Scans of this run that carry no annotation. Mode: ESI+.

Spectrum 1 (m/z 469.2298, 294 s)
strong (>30%): 217.990 225.109 247.132 411.112 422.747 423.861 467.217
medium (5-30%): 98.986 105.069 109.102 191.074 193.215 201.059 227.117 241.127 243.153 283.157 293.212 323.179 355.136 374.203 382.184 401.240 409.113 431.240 435.262 453.305 467.255

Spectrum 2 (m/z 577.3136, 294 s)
strong (>30%): 123.035 125.093 159.873 253.110 256.162 259.123 268.191 277.184 307.159 331.149 334.242 347.182 350.202 351.168 351.224 366.161 369.234 381.239 410.668 433.272 440.189 445.084 460.247 495.350 531.326 535.228 557.323 575.312

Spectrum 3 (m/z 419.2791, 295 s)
strong (>30%): 167.071 168.077 171.021 177.126 192.072 203.037 209.131 211.061 218.861 224.121 243.165 253.078 316.144 319.187 324.128 326.177 359.206 359.712 362.124 363.094 374.330 377.073 388.164 400.260 401.244 403.304 417.232 417.272

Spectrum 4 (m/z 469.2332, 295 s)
strong (>30%): 469.240
medium (5-30%): 95.126 132.119 157.851 159.107 169.188 187.117 188.096 227.123 247.139 261.112 267.120 284.119 310.135 327.163 345.166 387.240 403.220 407.147 409.222 411.201 415.191 431.277 449.246 451.244 454.989 466.816 467.252

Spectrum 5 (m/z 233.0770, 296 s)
strong (>30%): 233.081
medium (5-30%): 121.037 122.101 136.055 140.882 163.075 166.812 186.828 187.150 193.094 193.116 198.068 208.156 214.149 223.104 231.060 231.103 231.127 231.160
weak (<5%): 208.217

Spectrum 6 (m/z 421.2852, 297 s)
strong (>30%): 129.048 137.055 171.104 185.116 201.118 221.146 226.871 229.200 235.169 245.137 256.114 257.115 263.086 265.172 309.046 309.172 336.181 337.105 340.097 362.029 378.787 386.198 390.155 392.167 402.162 410.704 413.776 419.239

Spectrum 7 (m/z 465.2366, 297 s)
strong (>30%): 137.062 147.985 159.119 163.072 165.022 165.094 199.100 209.045 215.111 231.100 235.154 250.117 259.171 279.165 282.250 297.700 306.166 307.240 363.204 410.088 414.043 423.230 426.960 429.246 445.373 451.244 463.166 463.234

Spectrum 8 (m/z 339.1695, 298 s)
strong (>30%): 337.105
medium (5-30%): 105.067 120.091 126.092 133.985 137.039 167.185 194.082 212.147 214.271 241.072 243.112 251.125 262.066 273.139 278.115 280.960 287.176 289.177 292.758 301.248 302.198 319.237 322.142 332.694 337.157 337.207 337.239

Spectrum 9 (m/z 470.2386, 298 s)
strong (>30%): 205.163 250.173 290.956 294.180 309.144 361.102 383.146 431.674 453.250 455.256 467.216 467.253 470.237
medium (5-30%): 157.087 157.122 165.084 195.098 227.120 235.126 241.146 263.195 266.834 286.108 356.916 445.201 449.244 467.289 468.269

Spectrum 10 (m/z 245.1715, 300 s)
strong (>30%): 135.051 163.150 164.149 181.160 227.163 245.173
medium (5-30%): 81.002 107.084 121.097 136.055 136.073 153.126 158.094 173.130 182.162 197.762 199.172 206.202 209.150 210.151 224.074 225.859 226.218 227.777 228.169 229.815 234.257

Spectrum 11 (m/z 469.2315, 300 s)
strong (>30%): 94.866 162.953 165.092 168.213 193.088 195.112 227.792 231.866 234.092 245.159 249.110 253.037 255.121 263.134 263.169 273.113 276.852 279.202 339.051 339.227 351.205 365.240 373.187 427.297 432.273 466.258 467.230 467.261

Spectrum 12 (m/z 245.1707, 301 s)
strong (>30%): 75.109 131.089 135.047 163.152 181.158 183.139 197.083 227.165 245.174
medium (5-30%): 97.065 105.071 115.077 122.903 123.115 139.101 148.917 157.122 171.096 173.138 184.150 191.135 202.079 204.130 209.144 209.163 210.157 229.038 231.254

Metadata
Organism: Homo sapiens
Instrument: maXis
Run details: extract: ethanol-water (1:1); method: electrospray ionization (positive), C18 reverse phase, maXis Impact; clinical group: healthy; material: skin swab
Title: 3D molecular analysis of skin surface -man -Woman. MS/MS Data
